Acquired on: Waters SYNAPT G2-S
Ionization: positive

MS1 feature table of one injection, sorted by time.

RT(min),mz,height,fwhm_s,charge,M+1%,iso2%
10.85,669.455,1.6e3,20,-,-,-
10.85,802.520,1.2e3,25,-,-,-
10.85,161.108,6.1e2,219,-,-,-
10.85,410.847,5.6e2,61,-,-,-
10.85,147.092,5.5e2,203,-,-,-
10.85,287.146,5.0e2,70,-,-,-
10.85,174.081,4.9e2,28,-,-,-
10.85,398.240,4.4e2,73,-,-,-
10.85,329.229,4.4e2,97,-,-,-
10.85,153.114,4.3e2,80,-,-,-
10.85,231.099,4.0e2,53,-,-,-
10.85,159.101,3.5e2,15,-,-,-
10.85,158.154,3.1e2,15,-,-,-
10.85,192.175,2.5e2,41,-,-,-
10.85,319.224,2.3e2,32,-,-,-
10.91,462.859,6.6e2,69,-,-,-
10.91,347.130,5.9e2,142,-,-,-
10.91,173.107,4.5e2,137,-,-,-
10.91,274.169,4.5e2,125,-,-,-
10.91,221.164,4.4e2,45,-,-,-
10.91,259.165,3.8e2,32,-,-,-
10.91,307.187,3.8e2,60,-,-,-
10.91,220.144,3.3e2,32,-,-,-
10.91,143.959,2.6e2,48,-,-,-
10.91,259.080,2.5e2,32,-,-,-
10.99,782.567,1.8e3,13,1,63,-
10.99,804.547,1.2e3,13,-,-,-
10.99,820.521,9.1e2,13,-,-,-
10.99,241.177,4.5e2,50,-,-,-
10.99,189.053,4.4e2,28,-,-,-
10.99,772.517,3.5e2,20,-,-,-
10.99,794.505,3.0e2,28,-,-,-
10.99,349.182,3.0e2,33,-,-,-
11.05,800.549,1.2e3,16,-,-,-
11.05,779.569,8.8e2,12,-,-,-
11.05,817.528,7.3e2,20,-,-,-
11.05,610.182,5.9e2,73,-,-,-
11.05,251.161,3.5e2,60,-,-,-
11.05,841.752,3.5e2,45,-,-,-
11.05,130.160,3.0e2,23,-,-,-
11.05,196.145,3.0e2,28,-,-,-
11.05,302.078,2.3e2,25,-,-,-
11.13,258.898,1.3e3,82,-,-,-
11.13,290.075,7.5e2,57,-,-,-
11.13,229.068,6.1e2,134,-,-,-
11.13,733.541,6.0e2,20,-,-,-
11.13,190.098,5.2e2,45,-,-,-
11.13,154.098,4.8e2,125,-,-,-
11.13,772.529,4.7e2,28,-,-,-
11.13,157.084,4.4e2,98,-,-,-
11.13,509.197,4.3e2,126,-,-,-
11.13,399.248,4.0e2,52,-,-,-
11.13,494.808,3.1e2,28,-,-,-
11.13,546.821,2.6e2,25,-,-,-
11.19,187.094,8.2e2,122,-,-,-
11.19,461.140,4.4e2,25,-,-,-
11.19,841.765,3.5e2,33,-,-,-
11.19,200.184,3.0e2,57,-,-,-
11.19,207.112,2.6e2,45,-,-,-
11.27,838.568,2.9e3,23,1,37,-
11.27,181.110,5.7e2,23,-,-,-
11.27,199.095,4.8e2,121,-,-,-
11.27,163.123,4.5e2,139,-,-,-
11.27,159.092,4.2e2,72,-,-,-
11.27,177.139,3.9e2,73,-,-,-
11.27,153.066,3.2e2,52,-,-,-
11.27,100.075,2.7e2,23,-,-,-
11.32,402.357,3.0e2,100,-,-,-
11.38,755.495,6.7e3,15,1,37,-
11.38,771.469,5.0e3,15,1,39,16
11.38,760.218,7.3e2,12,-,-,-
11.38,289.152,4.0e2,48,-,-,-
11.38,220.117,3.6e2,25,-,-,-
11.46,719.518,8.2e2,57,1,55,-
11.46,193.133,7.6e2,130,-,-,-
11.46,164.107,5.0e2,85,-,-,-
11.46,303.107,4.2e2,37,-,-,-
11.46,733.529,4.1e2,105,-,-,-
11.46,362.149,3.8e2,48,-,-,-
11.46,233.140,3.6e2,44,-,-,-
11.46,391.154,3.5e2,53,-,-,-
11.46,106.065,2.7e2,77,-,-,-
11.52,179.064,2.4e3,244,-,-,-
11.52,774.544,7.0e2,21,-,-,-
11.52,133.077,5.8e2,72,-,-,-
11.52,259.077,4.9e2,45,-,-,-
11.52,128.107,3.4e2,65,-,-,-
11.52,444.245,2.9e2,52,-,-,-
11.60,164.118,8.4e2,113,-,-,-
11.60,796.516,7.4e2,37,1,59,-
11.60,836.613,6.6e2,24,-,-,-
11.60,343.173,5.6e2,48,-,-,-
11.60,218.154,4.2e2,33,-,-,-
11.60,155.118,3.1e2,88,-,-,-
11.60,334.098,3.0e2,37,-,-,-
11.60,251.125,2.7e2,80,-,-,-
11.60,110.061,2.7e2,68,-,-,-
11.66,758.566,1.1e3,17,1,28,-
11.66,280.096,7.5e2,101,-,-,-
11.66,102.128,3.9e2,90,-,-,-
11.66,309.205,3.7e2,57,-,-,-
11.66,234.149,2.9e2,48,-,-,-
11.66,819.591,2.8e2,23,-,-,-
11.66,272.151,2.4e2,25,-,-,-
11.74,415.221,1.3e3,44,-,-,-
11.74,453.176,1.1e3,48,-,-,-
11.74,437.204,1.1e3,37,-,-,-
11.74,239.089,7.2e2,90,-,-,-
11.74,151.123,7.1e2,134,-,-,-
11.74,796.526,6.9e2,53,1,63,-
11.74,806.539,5.8e2,37,-,-,-
11.74,204.124,5.2e2,133,-,-,-
11.74,124.077,4.3e2,53,-,-,-
11.74,593.218,4.3e2,113,-,-,-
11.74,803.654,4.1e2,37,-,-,-
11.74,207.098,3.8e2,45,-,-,-
11.74,431.190,3.6e2,37,-,-,-
11.74,283.225,3.1e2,65,-,-,-
11.74,136.075,3.1e2,33,-,-,-
11.74,166.122,3.0e2,40,-,-,-
11.74,780.553,3.0e2,45,-,-,-
11.74,130.159,2.9e2,25,-,-,-
11.74,160.087,2.8e2,28,-,-,-
11.74,192.175,2.5e2,81,-,-,-
11.80,180.113,7.0e2,130,-,-,-
11.80,165.102,6.1e2,190,-,-,-
11.80,304.298,5.7e2,25,-,-,-
11.80,162.127,5.6e2,130,-,-,-
11.80,771.462,5.3e2,23,-,-,-
11.80,192.137,4.2e2,40,-,-,-
11.80,165.048,3.5e2,43,-,-,-
11.80,164.082,3.4e2,77,-,-,-
11.80,130.087,3.4e2,37,-,-,-
11.80,182.191,2.9e2,65,-,-,-
11.85,271.151,1.1e3,128,-,-,-
11.85,262.181,7.5e2,85,-,-,-
11.85,469.151,7.1e2,37,-,-,-
11.85,245.114,7.0e2,40,-,-,-
11.85,350.263,4.8e2,28,-,-,-
11.85,218.158,4.3e2,25,-,-,-
11.85,302.078,4.1e2,85,-,-,-
11.85,208.145,3.0e2,88,-,-,-
11.85,116.107,3.0e2,65,-,-,-
11.85,204.127,2.6e2,40,-,-,-
11.93,311.126,9.5e2,28,-,-,-
11.93,195.124,4.8e2,133,-,-,-
11.93,237.149,3.8e2,41,-,-,-
11.93,269.136,3.7e2,43,-,-,-
11.93,236.998,3.4e2,45,-,-,-
11.93,445.167,3.4e2,60,-,-,-
11.93,175.123,3.2e2,48,-,-,-
11.93,126.092,3.1e2,32,-,-,-
11.93,247.168,2.5e2,37,-,-,-
11.99,327.098,1.1e3,28,-,-,-
11.99,343.073,1.0e3,40,-,-,-
11.99,139.098,8.2e2,122,-,-,-
11.99,155.154,7.3e2,110,-,-,-
11.99,292.072,5.8e2,78,-,-,-
11.99,774.533,5.5e2,28,-,-,-
11.99,331.211,5.5e2,113,-,-,-
11.99,259.152,4.6e2,126,-,-,-
11.99,126.078,4.5e2,141,-,-,-
11.99,180.067,4.4e2,153,-,-,-
11.99,152.107,4.2e2,81,-,-,-
11.99,266.173,3.5e2,45,-,-,-
11.99,167.093,3.4e2,68,-,-,-
11.99,424.280,3.3e2,97,-,-,-
11.99,789.627,3.1e2,28,-,-,-
11.99,221.074,2.7e2,77,-,-,-
11.99,150.977,2.6e2,73,-,-,-
11.99,123.101,2.4e2,53,-,-,-
12.07,831.550,1.1e3,20,-,-,-
12.07,172.152,6.4e2,133,-,-,-
12.07,179.129,4.6e2,141,-,-,-
12.07,220.145,3.6e2,37,-,-,-
12.07,194.154,2.4e2,28,-,-,-
12.13,327.101,9.6e2,32,-,-,-
12.13,241.177,4.2e2,65,-,-,-
12.13,178.098,3.9e2,113,-,-,-
12.13,151.099,3.0e2,50,-,-,-
12.21,279.093,3.5e3,265,-,-,-
12.21,125.108,2.6e3,227,-,-,-
12.21,631.110,2.1e3,12,-,-,-
12.21,842.597,1.5e3,33,-,-,-
12.21,109.076,1.4e3,227,-,-,-
12.21,282.221,6.8e2,45,-,-,-
12.21,462.857,6.0e2,53,-,-,-
12.21,376.215,5.7e2,40,-,-,-
12.21,176.143,4.2e2,28,-,-,-
12.21,775.551,3.2e2,60,-,-,-
12.21,333.331,2.8e2,28,-,-,-
12.21,817.657,2.6e2,28,-,-,-
12.27,655.465,3.3e3,15,-,-,-
12.27,820.615,1.6e3,37,1,60,-
12.27,230.145,9.7e2,23,-,-,-
12.27,152.119,8.5e2,133,-,-,-
12.27,639.493,7.3e2,23,-,-,-
12.27,359.104,7.2e2,73,-,-,-
12.27,172.113,5.9e2,57,-,-,-
12.27,192.114,4.7e2,133,-,-,-
12.27,537.354,3.3e2,17,-,-,-
12.27,834.472,3.2e2,37,-,-,-
12.27,150.091,3.2e2,70,-,-,-
12.27,196.145,3.2e2,37,-,-,-
12.32,199.180,1.7e3,264,1,16,-
12.32,343.131,8.2e2,37,-,-,-
12.32,747.548,6.2e2,32,-,-,-
12.32,842.586,5.7e2,25,-,-,-
12.32,353.213,5.1e2,45,-,-,-
12.32,430.391,3.2e2,48,-,-,-
12.32,232.170,3.1e2,23,-,-,-
12.40,843.602,7.4e2,37,-,-,-
12.40,505.163,4.6e2,73,-,-,-
12.40,202.133,4.3e2,77,-,-,-
12.40,205.134,3.5e2,28,-,-,-
12.40,264.846,3.3e2,32,-,-,-
12.40,400.817,2.8e2,65,-,-,-
12.46,123.092,2.4e3,243,-,-,-
12.46,821.631,5.8e2,32,-,-,-
12.46,180.102,4.1e2,57,-,-,-
12.46,363.104,3.7e2,118,-,-,-
12.54,761.566,2.0e3,17,-,-,-
12.54,333.094,1.7e3,122,-,-,-
12.54,139.123,7.8e2,236,-,-,-
12.54,441.238,6.6e2,25,-,-,-
12.54,267.140,5.9e2,45,-,-,-
12.54,191.119,5.4e2,50,-,-,-
12.54,184.112,5.3e2,60,-,-,-
12.54,351.254,4.4e2,97,-,-,-
12.54,366.239,4.0e2,68,-,-,-
12.54,261.074,3.8e2,68,-,-,-
12.54,249.144,3.8e2,98,-,-,-
12.54,126.103,3.7e2,37,-,-,-
12.54,149.023,3.5e2,68,-,-,-
12.54,259.093,3.2e2,33,-,-,-
12.54,463.214,3.2e2,37,-,-,-
12.54,307.187,2.8e2,45,-,-,-
12.54,164.093,2.5e2,57,-,-,-
12.60,125.083,3.3e3,227,1,9,-
12.60,158.097,1.5e3,227,-,-,-
12.60,354.284,1.3e3,77,-,-,-
12.60,130.066,8.7e2,102,-,-,-
12.60,479.191,5.8e2,45,-,-,-
12.60,138.092,5.1e2,190,-,-,-
12.60,260.896,4.9e2,45,-,-,-
12.60,252.971,3.7e2,53,-,-,-
12.60,582.863,3.3e2,37,-,-,-
12.60,175.035,3.1e2,53,-,-,-
12.60,190.160,2.8e2,121,-,-,-
12.60,180.080,2.3e2,21,-,-,-
12.68,136.112,1.6e3,227,-,-,-
12.68,233.078,1.5e3,122,-,-,-
12.68,243.120,1.2e3,81,-,-,-
12.68,178.133,8.5e2,37,-,-,-
12.68,220.113,6.3e2,57,-,-,-
12.68,375.078,5.5e2,65,-,-,-
12.68,366.139,4.3e2,44,-,-,-
12.68,153.139,3.8e2,53,-,-,-
12.68,396.873,3.4e2,40,-,-,-
12.68,207.099,3.0e2,33,-,-,-
12.68,509.194,3.0e2,33,-,-,-
12.68,130.122,2.8e2,25,-,-,-
12.68,378.123,2.6e2,50,-,-,-
12.68,198.127,2.3e2,20,-,-,-
12.74,677.472,9.8e2,37,-,-,-
12.74,149.108,8.1e2,253,-,-,-
12.74,103.076,6.5e2,68,-,-,-
12.74,347.130,6.0e2,48,-,-,-
12.74,262.113,3.8e2,113,-,-,-
12.80,144.082,9.0e2,125,-,-,-
12.80,175.132,8.3e2,118,-,-,-
12.80,181.116,7.1e2,45,-,-,-
12.80,151.087,5.2e2,239,-,-,-
12.80,351.193,4.5e2,32,-,-,-
12.80,114.067,4.0e2,85,-,-,-
12.80,430.242,3.9e2,170,-,-,-
12.80,399.248,3.8e2,73,-,-,-
12.80,239.149,3.6e2,68,-,-,-
12.80,189.140,3.3e2,20,-,-,-
12.80,329.154,3.1e2,28,-,-,-
12.80,174.090,3.0e2,41,-,-,-
12.80,216.836,2.9e2,45,-,-,-
12.80,123.101,2.7e2,40,-,-,-
12.88,787.579,2.4e3,12,1,31,-
12.88,289.125,9.8e2,85,-,-,-
12.88,113.072,5.0e2,73,-,-,-
12.88,181.134,4.8e2,33,-,-,-
12.88,461.138,4.7e2,45,-,-,-
12.88,691.481,4.7e2,53,-,-,-
12.88,208.146,4.2e2,28,-,-,-
12.88,444.241,4.2e2,53,-,-,-
12.88,373.221,3.6e2,45,-,-,-
12.88,327.380,3.6e2,60,-,-,-
12.88,158.155,3.4e2,41,-,-,-
12.88,206.127,3.3e2,40,-,-,-
12.88,834.738,2.4e2,20,-,-,-
12.88,150.076,2.4e2,37,-,-,-
12.93,111.092,1.5e3,207,-,-,-
12.93,761.560,1.0e3,17,-,-,-
12.93,150.128,7.5e2,203,-,-,-
12.93,333.148,6.7e2,37,-,-,-
12.93,234.962,5.1e2,60,-,-,-
12.93,355.284,4.7e2,77,-,-,-
12.93,207.096,3.7e2,32,-,-,-
13.01,356.190,8.9e2,24,-,-,-
13.01,262.179,8.6e2,106,-,-,-
13.01,227.128,6.7e2,33,-,-,-
13.01,245.114,5.6e2,62,-,-,-
13.01,400.217,5.5e2,21,-,-,-
13.01,178.160,4.5e2,101,-,-,-
13.01,401.140,4.0e2,88,-,-,-
13.01,204.113,3.9e2,25,-,-,-
13.01,289.155,3.6e2,65,-,-,-
13.01,218.141,3.1e2,25,-,-,-
13.07,138.103,1.7e3,35,-,-,-
13.07,377.119,1.3e3,236,-,-,-
13.07,289.068,1.1e3,146,-,-,-
13.07,245.136,7.4e2,48,-,-,-
13.07,153.103,6.4e2,53,-,-,-
13.07,179.118,6.3e2,130,-,-,-
13.07,153.114,5.7e2,97,-,-,-
13.07,166.134,5.2e2,48,-,-,-
13.07,177.139,3.7e2,45,-,-,-
13.07,159.092,3.6e2,68,-,-,-
13.07,441.299,3.3e2,28,-,-,-
13.07,163.086,3.0e2,105,-,-,-
13.15,137.107,1.5e3,125,-,-,-
13.15,150.103,1.2e3,231,-,-,-
13.15,168.113,7.6e2,20,-,-,-
13.15,190.134,6.5e2,48,-,-,-
13.15,271.189,5.9e2,20,-,-,-
13.15,151.097,5.7e2,35,-,-,-
13.15,209.140,5.1e2,40,-,-,-
13.15,233.138,4.9e2,28,-,-,-
13.15,174.083,4.4e2,32,-,-,-
13.15,127.087,4.2e2,72,-,-,-
13.15,203.014,4.1e2,33,-,-,-
13.15,167.081,4.1e2,53,-,-,-
13.15,159.101,3.6e2,20,-,-,-
13.15,234.146,3.4e2,25,-,-,-
13.15,128.107,3.3e2,44,-,-,-
13.21,165.114,3.4e3,24,-,-,-
13.21,164.128,1.6e3,20,-,-,-
13.21,177.113,1.6e3,17,-,-,-
13.21,107.061,1.3e3,24,-,-,-
13.21,166.109,8.8e2,20,-,-,-
13.21,191.129,8.3e2,20,-,-,-
13.21,102.128,8.0e2,20,-,-,-
13.21,121.967,7.8e2,17,-,-,-
13.21,227.126,6.9e2,68,-,-,-
13.21,178.121,6.8e2,60,-,-,-
13.21,182.130,5.8e2,68,-,-,-
13.21,277.104,5.4e2,73,-,-,-
13.21,154.098,4.6e2,28,-,-,-
13.21,149.070,3.8e2,35,-,-,-
13.27,122.097,3.8e3,219,-,-,-
13.27,375.213,3.1e3,60,-,-,-
13.27,190.912,2.8e3,16,-,-,-
13.27,290.074,2.4e3,20,-,-,-
13.27,361.146,1.8e3,236,-,-,-
13.27,315.177,1.2e3,68,-,-,-
13.27,249.048,9.7e2,20,-,-,-
13.27,292.072,9.7e2,17,-,-,-
13.27,274.168,8.0e2,25,-,-,-
13.27,510.780,6.5e2,25,-,-,-
13.27,717.502,6.2e2,28,-,-,-
13.27,172.096,5.1e2,20,-,-,-
13.27,377.211,4.3e2,153,-,-,-
13.27,380.897,3.8e2,33,-,-,-
13.35,230.140,6.8e3,16,-,-,-
13.35,394.873,6.8e3,16,-,-,-
13.35,462.860,6.4e3,16,-,-,-
13.35,378.899,4.8e3,16,-,-,-
13.35,446.886,4.3e3,16,-,-,-
13.35,818.767,3.5e3,12,-,-,-
13.35,682.796,3.3e3,12,-,-,-
13.35,194.118,3.2e3,34,1,18,-
13.35,148.087,3.1e3,29,-,-,-
13.35,530.846,3.0e3,12,-,-,-
13.35,734.807,2.7e3,12,-,-,-
13.35,802.796,2.7e3,12,-,-,-
13.35,598.832,2.5e3,12,-,-,-
13.35,213.112,2.5e3,20,-,-,-
13.35,666.821,2.4e3,16,-,-,-
13.35,174.938,2.2e3,16,-,-,-
13.35,326.886,2.2e3,16,-,-,-
13.35,108.081,1.9e3,12,-,-,-
13.35,163.098,1.7e3,77,-,-,-
13.35,310.911,1.6e3,16,-,-,-
13.35,124.923,1.3e3,16,-,-,-
13.35,149.083,1.1e3,24,-,-,-
13.35,714.745,1.0e3,24,-,-,-
13.35,175.098,8.0e2,24,-,-,-
13.35,136.087,7.3e2,44,-,-,-
13.49,137.964,5.2e3,17,-,-,-
13.49,182.962,5.1e3,13,-,-,-
13.49,138.972,3.3e3,13,-,-,-
13.49,133.064,1.9e3,21,-,-,-
13.49,141.935,1.8e3,17,-,-,-
13.49,125.965,1.8e3,17,-,-,-
